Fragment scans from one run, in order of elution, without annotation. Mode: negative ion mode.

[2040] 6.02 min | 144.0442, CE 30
74.0232 <0.03>
83.0489 <0.02>
99.9244 <1.00>
100.0754 <0.03>
100.9244 <0.13>
101.0593 <0.03>
115.9197 <0.02>
144.0444 <0.45>

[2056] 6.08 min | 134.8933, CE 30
65.0127 <0.02>
92.0239 <0.94>
99.9243 <0.04>
107.0346 <0.05>
134.8934 <1.00>

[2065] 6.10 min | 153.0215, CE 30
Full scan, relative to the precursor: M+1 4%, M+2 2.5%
66.0330 <0.03>
82.0281 <0.07>
91.0238 <0.03>
96.9586 <0.65>
108.0437 <0.12>
109.0281 <0.26>
109.0392 <0.04>
109.0643 <0.04>
110.0231 <0.05>
110.0343 <0.03>
123.0436 <0.05>
124.0388 <0.14>
125.0450 <0.05>
126.0182 <0.05>
139.0186 <0.03>
153.0209 <1.00>

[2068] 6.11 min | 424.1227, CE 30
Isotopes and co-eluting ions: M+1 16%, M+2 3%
64.9508 <0.06>
80.0620 <0.02>
102.0004 <0.54>
114.0556 <0.02>
128.0164 <0.06>
146.0811 <0.23>
147.0831 <0.03>
161.0946 <0.03>
217.1187 <0.03>
243.1336 <0.09>
267.7445 <0.02>
275.1079 <1.00>
277.1229 <0.11>
309.0957 <0.77>
310.0984 <0.04>

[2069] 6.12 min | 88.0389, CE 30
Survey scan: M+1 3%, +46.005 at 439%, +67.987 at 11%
59.0123 <0.29>
71.0124 <0.27>
72.9916 <0.03>
88.0390 <1.00>

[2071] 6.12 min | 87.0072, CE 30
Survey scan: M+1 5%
59.0123 <0.04>
59.9835 <0.03>
87.0073 <1.00>

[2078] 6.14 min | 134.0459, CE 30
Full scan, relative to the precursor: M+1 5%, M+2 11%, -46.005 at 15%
92.0240 <0.68>
107.0351 <0.08>
115.0021 <0.02>
134.0460 <1.00>

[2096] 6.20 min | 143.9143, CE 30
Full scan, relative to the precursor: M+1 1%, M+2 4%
99.9243 <1.00>
100.0751 <0.03>
100.9245 <0.09>
143.9145 <0.18>

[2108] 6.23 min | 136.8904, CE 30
92.0490 <0.05>
93.0331 <1.00>
93.0443 <0.40>
94.0281 <0.07>
99.9241 <0.03>
108.0439 <0.05>
109.0029 <0.04>
136.8904 <0.64>

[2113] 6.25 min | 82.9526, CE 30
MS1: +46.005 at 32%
66.9576 <0.03>
82.9526 <1.00>

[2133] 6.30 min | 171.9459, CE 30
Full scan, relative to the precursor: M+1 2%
74.0229 <0.11>
85.0279 <0.02>
93.0331 <0.02>
99.9243 <0.42>
111.0802 <0.04>
111.8430 <0.02>
115.9193 <1.00>
116.9190 <0.05>
127.0390 <0.02>
127.0750 <0.05>
127.9562 <0.04>
128.0698 <0.03>
130.0862 <0.23>
144.0446 <0.03>
150.8659 <0.02>
154.9462 <0.35>
171.9460 <0.92>

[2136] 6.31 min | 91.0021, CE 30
50.4757 <0.96>
53.7631 <0.94>
59.7649 <1.00>

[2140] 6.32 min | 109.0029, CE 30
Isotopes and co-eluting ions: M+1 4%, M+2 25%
56.9892 <0.05>
66.0334 <1.00>
67.0284 <0.09>
109.0026 <0.36>

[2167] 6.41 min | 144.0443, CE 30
83.0489 <0.02>
99.9244 <1.00>
100.0756 <0.03>
100.9245 <0.12>
101.0594 <0.03>
144.0444 <0.22>

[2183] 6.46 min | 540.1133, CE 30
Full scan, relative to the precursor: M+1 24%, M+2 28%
59.8900 <0.02>
69.0724 <0.02>
89.0234 <0.03>
108.0436 <0.04>
134.0235 <0.43>
136.0387 <0.03>
162.0186 <0.06>
164.0343 <1.00>
165.0372 <0.04>
182.1413 <0.03>
190.0178 <0.03>
212.0650 <0.02>
217.0527 <0.03>
326.0906 <0.05>

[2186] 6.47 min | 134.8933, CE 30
65.0127 <0.03>
75.0069 <0.02>
92.0239 <0.70>
99.9243 <0.03>
107.0347 <0.03>
134.8934 <1.00>

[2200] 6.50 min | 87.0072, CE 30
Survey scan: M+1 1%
52.9418 <0.02>
58.9707 <0.02>
59.0123 <0.03>
87.0073 <1.00>

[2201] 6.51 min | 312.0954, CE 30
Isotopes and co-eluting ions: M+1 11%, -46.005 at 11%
134.0459 <1.00>
157.9934 <0.33>
158.9955 <0.02>
198.0312 <0.03>
238.0116 <0.04>
266.0904 <0.03>

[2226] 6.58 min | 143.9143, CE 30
99.9243 <1.00>
100.0754 <0.03>
100.9244 <0.08>
101.0595 <0.03>
143.9144 <0.19>

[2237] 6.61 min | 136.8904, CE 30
92.0491 <0.06>
93.0331 <1.00>
93.0442 <0.35>
94.0282 <0.05>
99.9240 <0.04>
108.0440 <0.02>
109.0030 <0.09>
136.8905 <0.65>

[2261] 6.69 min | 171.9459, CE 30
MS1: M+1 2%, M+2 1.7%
74.0233 <0.79>
83.0483 <0.02>
93.0330 <0.13>
99.9244 <0.38>
111.0800 <0.04>
115.9194 <1.00>
116.9195 <0.08>
127.0750 <0.04>
127.9558 <0.02>
128.1065 <0.09>
130.0862 <0.20>
144.0443 <0.04>
154.9462 <0.20>
171.9461 <0.91>

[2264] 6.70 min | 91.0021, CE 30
76.0202 <1.00>

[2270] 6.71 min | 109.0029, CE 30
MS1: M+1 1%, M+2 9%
65.9968 <0.07>
66.0334 <1.00>
67.0285 <0.10>
109.0030 <0.76>

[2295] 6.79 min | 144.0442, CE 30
57.0331 <0.02>
83.0488 <0.02>
99.9243 <1.00>
100.0754 <0.03>
100.9244 <0.11>
101.0594 <0.02>
144.0444 <0.24>

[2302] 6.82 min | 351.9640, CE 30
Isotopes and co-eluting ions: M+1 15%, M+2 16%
75.9820 <0.02>
103.9708 <0.02>
194.8547 <0.03>
255.8808 <0.05>
280.9612 <0.02>
320.9188 <0.16>
321.9176 <0.80>
322.9204 <0.05>
351.9647 <1.00>

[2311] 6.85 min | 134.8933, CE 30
65.0128 <0.02>
92.0240 <0.73>
92.0490 <0.02>
99.9244 <0.03>
107.0355 <0.03>
134.8934 <1.00>

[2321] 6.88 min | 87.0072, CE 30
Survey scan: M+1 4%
55.9074 <0.02>
59.0121 <0.05>
59.9832 <0.03>
87.0072 <1.00>

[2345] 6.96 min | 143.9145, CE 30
99.9243 <1.00>
100.0754 <0.03>
100.9243 <0.08>
143.9144 <0.18>

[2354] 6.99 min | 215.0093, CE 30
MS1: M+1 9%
63.9500 <0.01>
99.9240 <0.02>
116.9266 <0.01>
123.8414 <0.01>
124.9843 <0.01>
135.0440 <0.09>
153.1278 <0.02>
175.0711 <0.01>
177.9022 <0.17>
178.9022 <0.07>
188.2157 <0.01>
197.1179 <0.03>
215.0093 <1.00>

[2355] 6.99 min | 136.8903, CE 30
65.9968 <0.03>
92.0489 <0.07>
93.0331 <1.00>
93.0443 <0.36>
94.0281 <0.06>
99.9240 <0.03>
108.0439 <0.05>
109.0028 <0.14>
136.8905 <0.70>

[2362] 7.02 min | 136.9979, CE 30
92.0489 <0.04>
93.0331 <1.00>
93.0442 <0.37>
94.0283 <0.09>
99.9241 <0.04>
108.0437 <0.04>
109.0030 <0.16>

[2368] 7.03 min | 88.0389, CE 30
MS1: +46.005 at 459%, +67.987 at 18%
59.0123 <0.19>
71.0123 <0.19>
72.9912 <0.02>
88.0389 <1.00>

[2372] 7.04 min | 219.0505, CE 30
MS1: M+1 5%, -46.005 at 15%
55.7378 <0.16>
69.6155 <0.16>
78.5607 <0.18>
88.0386 <1.00>
124.7073 <0.18>
146.0810 <0.81>
165.2392 <0.20>
172.9575 <0.34>

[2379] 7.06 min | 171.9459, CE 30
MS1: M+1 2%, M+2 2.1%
74.0232 <0.11>
85.0276 <0.03>
93.0329 <0.03>
99.9242 <0.38>
101.0590 <0.03>
111.0800 <0.09>
115.9194 <1.00>
116.9194 <0.07>
127.0750 <0.04>
127.1114 <0.03>
127.9555 <0.02>
130.0860 <0.17>
144.0436 <0.02>
154.9462 <0.25>
171.9462 <0.85>

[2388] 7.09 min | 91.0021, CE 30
89.9239 <0.05>
90.0262 <0.48>
90.9320 <1.00>
91.0271 <0.25>

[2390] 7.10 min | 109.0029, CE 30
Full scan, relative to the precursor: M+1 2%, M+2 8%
65.9968 <0.10>
66.0333 <1.00>
67.0283 <0.09>
109.0030 <0.69>

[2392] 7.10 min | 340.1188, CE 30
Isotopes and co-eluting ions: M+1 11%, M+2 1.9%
61.9868 <1.00>

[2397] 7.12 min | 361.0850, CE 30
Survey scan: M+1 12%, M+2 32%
82.9526 <1.00>

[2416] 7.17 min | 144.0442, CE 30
74.0233 <0.02>
83.0488 <0.02>
99.9244 <1.00>
100.0753 <0.03>
100.9246 <0.11>
101.0594 <0.02>
115.9196 <0.02>
144.0444 <0.25>

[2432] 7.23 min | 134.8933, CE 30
65.0128 <0.01>
92.0239 <0.61>
99.9241 <0.03>
107.0347 <0.03>
108.0442 <0.01>
134.8934 <1.00>

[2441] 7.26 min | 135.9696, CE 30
65.0128 <0.06>
65.9967 <0.03>
80.9635 <0.07>
92.0240 <1.00>
92.0491 <0.16>
93.0331 <1.00>
93.0443 <0.32>
94.0284 <0.02>
99.9245 <0.13>
108.0439 <0.10>
109.0033 <0.16>
135.9698 <0.57>

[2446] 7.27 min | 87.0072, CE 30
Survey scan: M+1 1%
50.9992 <0.02>
59.0122 <0.08>
59.9833 <0.02>
87.0072 <1.00>

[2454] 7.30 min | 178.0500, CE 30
59.0121 <0.11>
71.0119 <0.12>
85.0276 <0.04>
87.0072 <0.23>
89.0226 <0.13>
92.0360 <0.02>
99.0068 <0.04>
101.0226 <0.03>
106.0645 <0.03>
117.0178 <0.04>
125.0231 <0.03>
129.0180 <0.03>
134.0599 <1.00>
135.0636 <0.02>
150.9522 <0.04>
161.0444 <0.27>
162.0316 <0.03>
178.0491 <0.19>

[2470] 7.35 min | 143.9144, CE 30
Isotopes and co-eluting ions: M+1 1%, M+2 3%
99.9243 <1.00>
100.0753 <0.03>
100.9245 <0.08>
143.9144 <0.20>

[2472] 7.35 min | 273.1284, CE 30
89.0230 <0.29>
89.0272 <0.04>
116.9271 <0.69>
117.9272 <0.05>
130.9823 <0.06>
158.9779 <0.08>
166.1835 <0.03>
177.9023 <1.00>
233.1221 <0.03>
242.1391 <0.05>
255.8806 <0.07>

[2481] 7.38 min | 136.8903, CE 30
92.0491 <0.06>
93.0331 <0.95>
93.0443 <0.33>
94.0283 <0.07>
99.9240 <0.03>
108.0437 <0.05>
109.0030 <0.19>
136.8905 <1.00>

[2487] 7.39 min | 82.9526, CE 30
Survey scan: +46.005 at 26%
66.9578 <0.03>
82.9527 <1.00>

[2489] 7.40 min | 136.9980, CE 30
92.0490 <0.05>
93.0331 <1.00>
93.0443 <0.36>
94.0281 <0.10>
108.0439 <0.04>
109.0029 <0.17>

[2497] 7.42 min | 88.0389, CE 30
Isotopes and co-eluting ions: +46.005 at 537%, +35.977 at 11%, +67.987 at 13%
59.0124 <0.20>
71.0124 <0.17>
72.9912 <0.02>
88.0389 <1.00>

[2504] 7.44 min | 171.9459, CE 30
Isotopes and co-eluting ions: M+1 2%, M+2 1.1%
74.0229 <0.07>
99.9243 <0.37>
110.0958 <0.03>
111.0798 <0.08>
115.9193 <1.00>
116.9192 <0.11>
127.0749 <0.07>
127.1117 <0.03>
127.9557 <0.03>
128.0699 <0.03>
130.0862 <0.16>
144.0439 <0.04>
154.9462 <0.28>
171.9459 <0.83>

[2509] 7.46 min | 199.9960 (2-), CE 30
54.3936 <0.05>
62.1141 <0.04>
69.0353 <0.04>
71.5615 <0.05>
72.0076 <0.05>
77.3401 <0.04>
79.9557 <1.00>
104.8856 <0.05>
121.0277 <0.19>
156.1016 <0.25>
160.0171 <0.78>
160.5188 <0.10>
183.0019 <0.21>
199.9956 <0.83>
320.0362 <0.32>

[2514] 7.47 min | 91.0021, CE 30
85.0126 <1.00>

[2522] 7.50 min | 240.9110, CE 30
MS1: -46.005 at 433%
81.9254 <0.22>
87.0182 <1.00>
95.0002 <0.41>
118.0135 <0.25>
160.0762 <0.32>
197.1295 <0.36>

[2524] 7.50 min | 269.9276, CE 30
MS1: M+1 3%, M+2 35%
61.9869 <1.00>
93.8447 <0.02>
94.8226 <0.02>
108.6450 <0.02>
174.3040 <0.02>

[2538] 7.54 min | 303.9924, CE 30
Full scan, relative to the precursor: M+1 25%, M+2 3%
61.9865 <0.15>
62.0572 <0.09>
65.9950 <0.11>
67.9805 <0.10>
72.9913 <0.50>
99.9240 <0.65>
104.9599 <0.11>
115.9196 <1.00>
116.9271 <0.15>
125.0340 <0.44>
156.9217 <0.17>
158.0600 <0.44>
202.0505 <0.17>
218.9767 <0.12>

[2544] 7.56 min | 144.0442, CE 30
74.0231 <0.02>
99.9243 <1.00>
100.0753 <0.03>
100.9245 <0.11>
101.0594 <0.02>
115.9193 <0.02>
144.0444 <0.26>

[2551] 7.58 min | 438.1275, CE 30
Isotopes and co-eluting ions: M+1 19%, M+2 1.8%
61.9869 <1.00>

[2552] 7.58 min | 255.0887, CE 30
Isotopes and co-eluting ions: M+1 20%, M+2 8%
96.9583 <0.04>
134.1615 <0.01>
174.0552 <0.11>
175.0589 <0.02>
212.0822 <0.05>
219.8448 <0.04>
237.8696 <0.05>
240.0657 <0.04>
255.0889 <1.00>

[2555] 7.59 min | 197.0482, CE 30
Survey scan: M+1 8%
72.0074 <0.03>
94.0651 <0.01>
96.9586 <0.32>
102.1367 <0.02>
125.0150 <0.02>
151.0596 <0.13>
178.8913 <0.02>
181.0052 <0.10>
182.0208 <0.02>
194.8207 <0.02>
197.0483 <1.00>

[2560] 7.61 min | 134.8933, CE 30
65.0127 <0.01>
92.0239 <0.54>
92.0489 <0.01>
99.9241 <0.03>
107.0350 <0.03>
134.8934 <1.00>

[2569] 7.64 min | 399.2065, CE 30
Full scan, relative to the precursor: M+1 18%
58.8929 <0.01>
58.9723 <0.01>
61.9866 <0.02>
94.9790 <0.01>
204.8107 <0.01>
264.0066 <0.01>
399.2066 <1.00>

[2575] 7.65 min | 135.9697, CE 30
65.0128 <0.03>
80.9634 <0.08>
92.0239 <1.00>
92.0490 <0.15>
93.0273 <0.12>
93.0330 <0.96>
93.0443 <0.34>
94.0283 <0.03>
99.9245 <0.13>
108.0438 <0.09>
109.0029 <0.18>
135.9697 <0.72>

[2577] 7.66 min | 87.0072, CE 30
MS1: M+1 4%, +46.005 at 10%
59.0120 <0.13>
59.9835 <0.02>
71.0122 <0.02>
87.0072 <1.00>

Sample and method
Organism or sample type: Mus musculus
Instrument: Thermo Q Exactive Orbitrap
This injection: treatment: sham surgery; strain: C57BL/6; time: day 21 after surgery; method: negative mode; material: kidney
Title: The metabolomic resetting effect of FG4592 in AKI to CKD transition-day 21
